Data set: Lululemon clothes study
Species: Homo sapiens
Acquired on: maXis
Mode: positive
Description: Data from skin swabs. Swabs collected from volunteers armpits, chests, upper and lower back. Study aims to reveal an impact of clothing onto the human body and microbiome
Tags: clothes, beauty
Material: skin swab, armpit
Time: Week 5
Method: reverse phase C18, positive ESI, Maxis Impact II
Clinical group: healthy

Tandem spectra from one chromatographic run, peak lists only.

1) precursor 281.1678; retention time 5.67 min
strong (>30%): 281.1681
medium (5-30%): 83.0484 112.9903 135.0834 145.0683 167.0983 203.1102 205.0762 206.7651 206.8854 209.1458 239.0916 251.0372 260.1425

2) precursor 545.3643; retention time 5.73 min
strong (>30%): 545.3692
medium (5-30%): 155.1037 179.1309 184.0742 210.1575 219.1288 229.0886 235.1078 255.1108 259.1215 279.2316 281.2018 295.0912 307.9021 327.1584 395.2357 411.1299 431.1664 436.7336 452.6577 486.0723 503.3163

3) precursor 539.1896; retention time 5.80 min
strong (>30%): 539.1896
medium (5-30%): 115.1122 121.0630 159.1194 162.1660 187.1039 232.1362 245.1607 267.9950 295.2065 296.3025 297.2425 330.1901 346.1116 355.2107 367.1969 373.1895 376.6561 403.2362 423.1841 461.2040 476.2725

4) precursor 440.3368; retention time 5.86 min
strong (>30%): 354.1729 440.3363
medium (5-30%): 125.0953 137.0973 147.1164 180.1451 193.0790 207.1772 219.1582 235.1383 237.2225 263.0634 263.1247 281.1483 307.1512 338.3395 342.2040 352.1408 391.2195 416.7292 417.2457 431.4930

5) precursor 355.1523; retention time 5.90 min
strong (>30%): 242.2921 313.1768 336.2003 355.1535
medium (5-30%): 142.9399 165.1857 222.9542 243.1640 251.0779 261.1839 268.2309 275.1867 296.2797 297.1991 317.1896 328.2041 331.0605 331.1909 335.1640 339.2085 353.1733 353.2069

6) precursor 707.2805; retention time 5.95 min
strong (>30%): 365.1373 366.1403
medium (5-30%): 121.0984 154.0909 161.0374 161.0955 223.2068 240.1360 293.0898 299.0831 335.2033 339.2851 349.2690 367.1470 389.1895 419.1719 436.8416 440.8131 476.2174 529.3416 533.2708 535.7709

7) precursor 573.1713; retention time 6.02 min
strong (>30%): 573.1749
medium (5-30%): 123.0833 154.0959 155.0120 185.1132 193.0653 227.1276 238.0054 248.1297 255.1554 261.1162 264.9725 268.0449 288.1504 332.1882 365.1443 385.2788 478.8376 495.2699 553.3841 554.3777 555.3769

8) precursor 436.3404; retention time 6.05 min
strong (>30%): 436.3390
medium (5-30%): 85.0270 111.0802 121.0654 131.0810 135.1177 164.0892 173.0947 177.0895 217.0287 228.9828 233.1482 261.1673 275.2390 283.1585 297.1333 335.6813 371.2462 377.2670 379.2625 402.1621 418.1610

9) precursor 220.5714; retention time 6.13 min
strong (>30%): 94.0757 105.0314 215.0201
medium (5-30%): 105.0564 106.0405 135.0922 163.0698 179.0001 187.9989 197.0110 198.0163 201.1815 209.0641 216.0178 218.0745 219.0431

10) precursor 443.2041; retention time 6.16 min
strong (>30%): 443.2042
medium (5-30%): 85.0307 103.0615 142.9362 180.9959 205.0213 209.1538 210.1284 215.1464 222.9657 283.0781 314.1003 363.2113 365.1437 367.1367 380.8971 391.2545 408.2836 425.1579 427.0982 437.1869 440.8588

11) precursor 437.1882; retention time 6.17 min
strong (>30%): 225.1537 243.1666 305.2169 341.2651 357.2253 421.2181 437.1891
medium (5-30%): 81.0351 173.9919 227.1603 248.9613 287.1868 302.1179 342.8856 375.1627 375.2431 379.2924 399.1208 412.1557 421.3067 423.4063 435.2708

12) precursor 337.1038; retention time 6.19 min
strong (>30%): 337.1044
medium (5-30%): 77.0465 138.1322 152.9337 181.0657 217.0201 271.0822 289.1483 296.1799 307.1545 309.2242 314.1358 317.1432 320.1755 335.1272

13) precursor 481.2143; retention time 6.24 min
strong (>30%): 243.1613 375.2385 481.2146
medium (5-30%): 86.0584 127.1504 223.1350 225.1508 245.1361 251.0771 259.1209 262.1765 277.1617 287.1948 299.1584 307.1261 331.2131 375.6948 401.2585 420.2776 433.0365 461.2473 478.2743

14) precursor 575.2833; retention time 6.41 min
strong (>30%): 575.2841
medium (5-30%): 109.1016 221.0743 237.2135 239.0820 251.1252 260.0939 277.1060 291.1662 314.2879 359.1451 380.1907 381.1893 400.2202 406.9936 413.2447 419.1723 455.3278 457.3349 495.3879 540.9976 573.2922

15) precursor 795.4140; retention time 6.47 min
strong (>30%): 795.4136
medium (5-30%): 101.0959 173.1522 202.1008 217.1113 233.1547 237.1644 291.2247 301.2709 327.1946 342.1822 363.2517 366.8511 383.1709 396.1035 542.2860 576.1710 675.4712 676.4675 693.4750 694.4776 771.4719

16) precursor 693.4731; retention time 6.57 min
strong (>30%): 693.4767
medium (5-30%): 157.1197
weak (<5%): 99.0762 115.0756 140.0677 183.0949 184.0731 215.1673 225.0736 233.0727 233.1701 243.1206 249.1096 273.1852 291.2215 293.1687 301.2331 324.1329 330.8505 391.1110 576.9030 691.1412

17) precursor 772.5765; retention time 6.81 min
strong (>30%): 772.5800
medium (5-30%): 99.0809 115.0761 117.0923 129.0939 157.1223 158.1245 175.1384 193.1568 215.1620 233.1728 469.2214 494.1411 505.3531 633.3221 735.4816 755.5497 756.5495
weak (<5%): 183.1111 216.1663 231.1917 299.1767

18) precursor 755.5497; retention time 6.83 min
strong (>30%): 157.1208
medium (5-30%): 99.0787 141.1278 156.0425 175.1339 176.1395 215.1316 215.1622 233.1723 273.2086 309.2221 320.1007 331.2449 349.2493 373.1906 397.7615 431.1689 465.1655 711.4223 751.4520 752.5256 755.5501

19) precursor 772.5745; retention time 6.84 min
strong (>30%): 109.1078 157.1208 241.1524 253.1931 305.1161 308.1850 312.7819 316.2855 346.2127 469.5741 529.1903 639.5101 646.1852 713.4262 753.2710 755.5712 769.5142 772.5762
medium (5-30%): 233.0754 327.1403 425.3224 619.2914

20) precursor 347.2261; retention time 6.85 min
strong (>30%): 347.2256
medium (5-30%): 133.0928 147.0679 174.0874 180.9905 189.0406 193.0594 202.1174 203.1120 205.1097 209.0702 231.1438 232.1288 236.0918 247.0795 261.1511 296.1248 305.1194 307.1514 308.1498 318.2042 339.7325

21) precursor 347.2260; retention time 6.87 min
strong (>30%): 174.0903 203.1107 232.1346 289.1321 307.1407 347.2287
medium (5-30%): 130.9968 167.1391 173.0556 185.0481 205.1071 229.0601 246.9828 261.1482 285.2100 288.1165 290.1855 303.1471 320.8281 331.1870 331.2595 336.2109

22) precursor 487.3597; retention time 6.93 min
strong (>30%): 487.3606
medium (5-30%): 86.0956 149.0723 179.1044 189.0219 195.9566 233.0816 235.1202 239.1498 245.0401 291.3199 327.2019 341.2619 360.2216 377.2802 420.8498 427.2171 429.2129 441.3950 446.7709 447.1288 456.7815

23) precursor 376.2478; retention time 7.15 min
strong (>30%): 376.2519
medium (5-30%): 173.0533 173.1528 191.0728 193.1264 203.1187 213.0141 231.0872 249.0925 261.1487 264.2441 271.1352 276.2352 290.1725 307.1552 309.8135 319.2112 345.2951 347.1744 347.2183 347.2443 348.1764

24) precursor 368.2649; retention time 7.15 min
strong (>30%): 81.0320 101.0940 115.1106 118.0954 173.1535 175.1308 213.1158 217.0381 218.0427 231.1039 233.1641 249.2009 251.1823 293.1741 316.2401 329.2082 365.3008 366.1348
medium (5-30%): 239.1470 265.9594 299.1939

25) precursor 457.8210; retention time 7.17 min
strong (>30%): 85.1025 91.0563 95.0841 99.1174 134.0944 177.0210 177.0979 217.1084 231.1340 259.1731 263.1250 264.2019 276.1258 299.1938 316.2470 321.1210 329.3019 415.2513 427.2926 439.3808 441.3826 449.3129

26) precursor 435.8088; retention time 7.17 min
strong (>30%): 89.0588 97.0956 133.0861 177.1085 189.0438 231.1189 239.1438 263.1250 263.2317 283.1088 307.2772 314.1469 329.1935 329.6887 334.2023 339.2893 352.2496 356.2189 399.3314 420.1639 427.2967 427.8032

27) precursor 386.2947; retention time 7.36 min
strong (>30%): 115.1103 117.0909 173.1519 175.1309 368.3871
medium (5-30%): 77.0552 95.0860 97.0993 99.0796 107.0704 114.9908 115.0755 158.1191 174.1628 176.1345 179.1254 233.1770 251.1911 291.2222 293.2329 338.3785 369.3914

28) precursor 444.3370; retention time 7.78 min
strong (>30%): 115.1113 117.0911 173.1537 175.1335 233.1748
medium (5-30%): 101.0966 115.0754 118.0945 135.1015 174.1573 176.1365 291.2148
weak (<5%): 97.0994 99.0796 116.1148 159.1394 234.1773 251.1859 309.2318 349.2634 367.2706 407.3021

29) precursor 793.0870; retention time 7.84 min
strong (>30%): 115.1120 117.0908 173.1527 175.1336
medium (5-30%): 101.0970 118.0933 135.1020 159.1377 174.1181 174.1567 189.1393 231.1932 233.1751 234.1747 249.2089 291.2244 292.2214 309.2279 349.2542 367.2589 407.2990 425.3054

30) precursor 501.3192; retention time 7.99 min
strong (>30%): 115.1130 173.1554 249.0572 501.3249
medium (5-30%): 116.1339 117.0907 157.1190 175.1303 189.0110 191.0150 202.0043 203.0983 205.0014 226.0661 235.0710 247.0445 249.0197 291.2102 309.1065 348.1288 365.1444 463.1831

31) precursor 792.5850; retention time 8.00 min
strong (>30%): 115.1123 117.0906 173.1533 174.1581 175.1325 231.1953 233.1746 291.2165 349.2598
medium (5-30%): 97.0669 101.0942 115.0750 116.1140 135.1200 190.0881 292.2253 407.2973 465.3331 513.3270 523.3882 574.3838 790.6047

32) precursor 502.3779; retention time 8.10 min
strong (>30%): 115.1116 117.0915 173.1530 175.1318 233.1762 291.2181
medium (5-30%): 81.0694 99.0798 101.0990 115.0775 116.1157 118.0915 135.1003 174.1575 176.1398 233.1460 234.1777 338.2448 349.2587 425.3052 499.4122 500.3982

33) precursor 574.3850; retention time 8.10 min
strong (>30%): 574.3841
medium (5-30%): 83.0828 99.0818 129.0917 157.1214 159.1353 206.1355 215.1470 215.1712 233.1732 247.0928 273.1952 293.2063 431.7793 436.4165 485.2787 548.3741 550.7036 551.0371 553.8205 571.9148 572.4186

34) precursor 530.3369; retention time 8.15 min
strong (>30%): 115.1117 117.0924 173.1540 175.1353 191.0185 305.0937 309.1100 530.3405
medium (5-30%): 115.0742 144.1126 209.0304 231.0522 233.1737 247.0466 249.0450 261.1452 265.0635 289.0919 307.0816 307.1093 463.2110 481.2137

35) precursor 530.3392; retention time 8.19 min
strong (>30%): 115.1103 117.0904 173.1541 175.0676 207.0167 247.0454 249.0635 305.0932 527.3647 530.3372
medium (5-30%): 133.0845 173.1834 189.0039 191.0169 209.0282 211.0201 251.0613 289.0936 291.0809 307.1397 405.1758 423.1882

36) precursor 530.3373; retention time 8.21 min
strong (>30%): 115.1106 173.1538 207.0193 530.3351
medium (5-30%): 97.0933 115.0717 117.0844 175.1267 183.0753 192.9928 209.0346 227.1346 233.0476 250.0368 251.0613 289.1511 291.2136 365.0861 365.1487 367.1667 485.2139 511.1988

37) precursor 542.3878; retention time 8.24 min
strong (>30%): 115.1108 117.0898 173.1536 175.1326 231.1943 233.1737
medium (5-30%): 81.0314 101.0951 115.0752 118.0961 174.1551 185.1363 214.1536 243.1779 284.2998 289.2361 313.2004 349.2565 371.2422 388.2783 407.3040 429.2816

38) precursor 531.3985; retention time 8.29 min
strong (>30%): 115.1109 117.0902 173.1528 175.1317 233.1731
medium (5-30%): 99.0802 101.0953 115.0749 118.0937 176.1342 231.1957 291.2149 349.2590
weak (<5%): 116.1012 116.1158 135.1026 173.1196 174.1542 231.1591 234.1776 251.1844 407.3020

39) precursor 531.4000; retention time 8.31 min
strong (>30%): 115.1115 117.0912 173.1535 175.1326
medium (5-30%): 101.0951 115.0740 116.1148 118.0944 176.1355 233.1750 234.1779 291.2176
weak (<5%): 99.0797 135.1016 157.1236 159.1391 173.1158 174.1561 231.1956 292.2177 309.2276 349.2587

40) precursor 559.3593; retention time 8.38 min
strong (>30%): 115.1110 117.0910 173.1521 233.1750 249.0400 291.2153 305.0923 557.8590 559.3587
medium (5-30%): 116.1137 191.0221 231.1923 289.1249 306.0957 307.1054 349.2601 360.1384 365.1231 423.1894 483.2263 556.9174 557.4428

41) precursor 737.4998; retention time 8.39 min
strong (>30%): 173.1518 414.4341 735.5302
medium (5-30%): 87.0470 115.1169 175.1342 231.1949 249.2152 324.9471 369.3959 400.4036 407.2428 415.4357 497.3907 552.3494 553.3521 554.4012 571.3436 597.4495 603.3979 678.3891 735.6616

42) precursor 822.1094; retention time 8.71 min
strong (>30%): 115.0753 115.1121 117.0914 173.1535 175.1340 231.1976 233.1749
medium (5-30%): 101.0953 116.0775 116.0972 118.0929 173.1275 234.1760 234.2325 289.2399 291.2157 292.2234 347.2752 349.2624 407.3042 408.3038 425.3166

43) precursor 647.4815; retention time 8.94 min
strong (>30%): 101.0953 115.1114 117.0909 173.1526 175.1320 233.1739
medium (5-30%): 115.0753 116.1145 118.0934 176.1342 231.1944 234.1736 249.2076 270.7150 291.2168 292.2260 365.1494 408.3078 425.3140 465.3445 523.3949 589.4004

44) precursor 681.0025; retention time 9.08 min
strong (>30%): 115.1106 117.0910 173.1518 231.1942 232.1968 234.1718 677.4481 677.9610 678.4525 680.9991
medium (5-30%): 81.0259 145.1226 158.1311 221.0868 231.1632 349.2753 350.7843 481.3752 621.4073 639.4678 678.5469 678.9385

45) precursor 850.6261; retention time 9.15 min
strong (>30%): 115.1104 117.0907 173.1527 175.1321 233.1740
medium (5-30%): 101.0918 115.0721 174.1544 189.1497 231.1502 231.1946 233.2936 234.1768 249.2059 291.2180 292.2158 349.2233 349.2585 367.2654 407.3000 425.3057 465.3449

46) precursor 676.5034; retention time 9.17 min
strong (>30%): 115.1112 117.0904 173.1529 175.1327 233.1738
medium (5-30%): 99.0797 101.0959 115.0735 116.1149 118.0942 173.1192 174.1559 176.1343 231.1941 234.1750 291.2146 349.2571 407.2971
weak (<5%): 135.1009 292.2213 465.3392 523.3850

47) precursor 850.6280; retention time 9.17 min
strong (>30%): 115.1098 117.0904 173.1533 175.1315
medium (5-30%): 115.0713 133.0810 157.1176 174.1554 176.1350 191.1631 231.1610 231.1974 232.1453 233.1722 234.2070 291.2210 309.2279 349.2539 408.3087 465.3414 719.4527 831.5938

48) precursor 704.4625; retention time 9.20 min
strong (>30%): 88.0501 115.1092 117.0909 173.1522 209.0295 231.1911 239.2306 248.0253 249.0663 268.3015 291.2167 307.1021 455.8011 467.3486 540.5297 579.3088 699.9867 700.1671 700.4897 700.9883 701.4956 704.4600

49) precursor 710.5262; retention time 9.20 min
strong (>30%): 101.0935 115.0716 115.1122 117.0934 157.1211 173.1493 174.1886 176.1284 234.2071 252.1920 270.2132 290.2422 291.2100 311.2156 314.2019 347.2702 704.4741 704.9673 705.4465 707.4675 707.9611 710.5206

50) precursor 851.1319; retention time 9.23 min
strong (>30%): 115.1102 117.0910 173.1533 175.1321 233.1726 291.2175
medium (5-30%): 116.1065 123.0806 135.0896 159.1370 174.1518 176.1354 191.1902 197.1703 215.1647 231.1919 273.2135 289.2287 309.2420 465.3414 524.3712 559.3899

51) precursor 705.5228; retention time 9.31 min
strong (>30%): 115.1117 117.0909 173.1526 175.1318 233.1742
medium (5-30%): 115.0753 116.1108 118.0920 159.1346 174.1559 176.1358 191.1627 231.1959 291.2155 292.2156 309.2220 349.2568 407.2993 425.3060 465.3414 483.3511 523.3826

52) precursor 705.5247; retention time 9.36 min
strong (>30%): 115.1115 117.0899 173.1523 175.1321 233.1738
medium (5-30%): 99.0817 101.0962 102.1003 115.0743 116.1145 174.1557 176.1326 231.1926 234.1785 291.2174 349.2556 367.2607 407.2996 465.3466
weak (<5%): 159.1342 177.1535 599.4419

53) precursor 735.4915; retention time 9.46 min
strong (>30%): 117.0896 173.1522 735.4918
medium (5-30%): 99.0733 115.0750 115.1120 118.0969 174.1550 175.1267 176.1389 233.1722 251.1819 291.2146 292.2234 349.2500 426.2332 481.3707 581.4003 609.7516 650.1224 728.5540 733.4937

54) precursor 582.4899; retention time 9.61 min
strong (>30%): 334.2718 582.4872
medium (5-30%): 173.1334 187.1473 187.8127 261.2469 271.0156 301.2072 318.2849 418.3267 580.4736

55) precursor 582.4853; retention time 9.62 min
strong (>30%): 582.4836
medium (5-30%): 81.9445 149.1309 173.1492 334.2835 335.2739 336.2825 364.2830 571.6597 580.2289

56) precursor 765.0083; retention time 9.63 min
strong (>30%): 115.1131 117.0893 173.1494 193.1501 231.1956 733.5185 762.0399 762.5111 762.9844 763.0394 765.0099
medium (5-30%): 174.1490 249.2088 269.1729 273.1244 290.0961 465.3355 505.3351 618.4369 691.5249 758.5955 761.8571

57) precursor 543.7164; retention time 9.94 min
strong (>30%): 115.1118 117.0899 173.1506 175.1323 233.1841 301.2122 429.2678
medium (5-30%): 81.0302 116.9310 118.0729 160.1457 176.1281 185.1284 231.1949 289.2349 305.8805 363.2457 369.2597 371.2408 379.2455 389.2469 485.3342

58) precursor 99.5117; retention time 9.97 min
strong (>30%): 79.0163 80.9902 86.9438 88.0040 88.0249 89.0021 89.0284 92.9452 97.0151 97.0286 97.9902 98.0080

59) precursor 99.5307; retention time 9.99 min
strong (>30%): 79.0185 88.0232 97.0058 97.0276
medium (5-30%): 88.0019 92.9127 92.9473

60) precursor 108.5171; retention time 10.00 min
strong (>30%): 86.9384 89.9536 90.9518 97.0136 98.0148 100.0075 100.0334 101.0078
